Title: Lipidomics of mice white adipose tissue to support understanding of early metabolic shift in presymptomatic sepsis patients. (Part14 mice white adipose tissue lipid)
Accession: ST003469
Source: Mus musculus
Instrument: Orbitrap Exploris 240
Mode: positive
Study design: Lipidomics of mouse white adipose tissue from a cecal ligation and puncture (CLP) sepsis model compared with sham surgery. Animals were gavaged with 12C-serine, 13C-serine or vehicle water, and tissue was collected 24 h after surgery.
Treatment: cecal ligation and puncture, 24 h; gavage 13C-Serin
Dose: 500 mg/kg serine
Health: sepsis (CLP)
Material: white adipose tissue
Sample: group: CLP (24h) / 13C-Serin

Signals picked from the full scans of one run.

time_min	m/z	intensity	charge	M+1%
9.61	968.295	2.1e5	-	-
9.61	802.162	2.1e5	-	-
9.61	801.161	2.1e5	-	-
9.62	898.184	7.3e5	1	45
9.62	620.526	7.0e5	1	39
9.62	798.598	2.9e5	-	-
9.62	702.213	2.3e5	-	-
9.62	937.234	2.2e5	-	-
9.62	648.557	2.0e5	-	-
9.62	355.070	1.9e5	-	-
9.63	954.283	4.5e5	1	95
9.64	625.480	3.6e5	-	-
9.64	641.455	2.5e5	-	-
9.65	762.550	2.7e5	-	-
9.66	924.216	3.9e5	1	54
9.66	956.280	3.2e5	-	-
9.68	783.637	6.3e5	1	45
9.68	752.560	4.1e5	-	-
9.69	1001.270	2.4e5	1	88
9.70	1046.203	2.6e5	-	-
9.70	1000.269	2.3e5	-	-
9.72	776.559	3.5e5	1	62
9.73	663.496	6.0e5	-	-
9.74	753.562	2.4e5	-	-
9.75	727.547	5.7e5	1	33
9.75	679.471	4.1e5	-	-
9.75	796.622	4.1e5	-	-
9.75	660.554	3.9e5	1	51
9.75	686.572	3.1e5	1	50
9.76	632.525	1.2e6	1	49
9.76	658.541	1.1e6	1	47
9.76	597.596	3.8e5	-	-
9.76	664.500	3.5e5	-	-
9.78	768.554	7.5e5	-	-
9.80	726.543	1.2e6	-	-
9.80	637.480	7.6e5	1	44
9.80	1105.170	5.7e5	-	-
9.80	1160.231	2.2e5	-	-
9.81	576.475	9.7e5	1	39
9.81	1124.976	8.5e5	1	75
9.81	653.453	5.9e5	1	47
9.81	1104.171	5.0e5	-	-
9.81	596.573	4.9e5	-	-
9.81	1098.012	4.4e5	1	97
9.81	311.258	3.6e5	-	-
9.81	772.613	2.3e5	-	-
9.81	598.598	2.3e5	-	-
9.82	1152.942	4.2e5	-	-
9.82	769.556	4.2e5	-	-
9.82	794.605	2.3e5	1	64
9.82	597.569	1.9e5	-	-
9.83	790.559	1.5e6	1	49
9.83	1161.235	2.7e5	1	87
9.83	732.591	2.1e5	1	56
9.85	770.606	1.1e6	1	55
9.85	1106.171	4.8e5	1	78
9.85	424.778	3.6e5	2	41
9.85	900.570	1.9e5	1	66
9.86	808.583	1.2e6	1	59
9.86	848.557	6.6e5	1	50
9.86	814.535	4.5e5	1	72
9.86	203.086	3.9e5	-	-
9.86	594.509	2.1e5	-	-
9.86	966.560	1.9e5	-	-
9.86	962.540	1.9e5	1	69
9.87	894.554	4.2e5	1	54
9.87	824.556	3.4e5	1	35
9.88	795.566	4.9e5	-	-
9.88	811.705	2.7e5	-	-
9.88	600.468	2.4e5	-	-
9.88	868.650	1.9e5	-	-
9.89	936.233	1.0e6	-	-
9.89	890.281	7.6e5	-	-
9.89	838.218	7.2e5	1	43
9.89	915.117	5.2e5	1	78
9.89	953.247	4.4e5	-	-
9.89	482.493	3.1e5	-	-
9.89	918.116	2.7e5	1	52
9.89	274.274	2.4e5	-	-
9.89	877.159	2.3e5	-	-
9.89	900.140	2.0e5	-	-
9.90	878.159	2.2e5	-	-
9.90	790.612	2.0e5	-	-
9.90	599.464	2.0e5	-	-
9.90	870.552	1.9e5	-	-
9.91	922.218	2.1e6	1	93
9.91	950.249	1.0e6	1	89
9.91	938.232	8.9e5	1	55
9.91	901.137	2.3e5	-	-
9.93	937.235	9.0e5	-	-
9.93	891.284	6.6e5	1	71
9.93	702.543	2.9e5	1	43
9.94	634.540	4.0e5	1	43
9.94	900.188	2.9e5	-	-
9.94	879.157	2.3e5	-	-
9.95	837.620	1.4e6	1	35
9.95	663.496	4.5e5	-	-
9.95	954.246	2.6e5	-	-
9.95	940.231	2.5e5	-	-
9.95	639.496	2.5e5	-	-
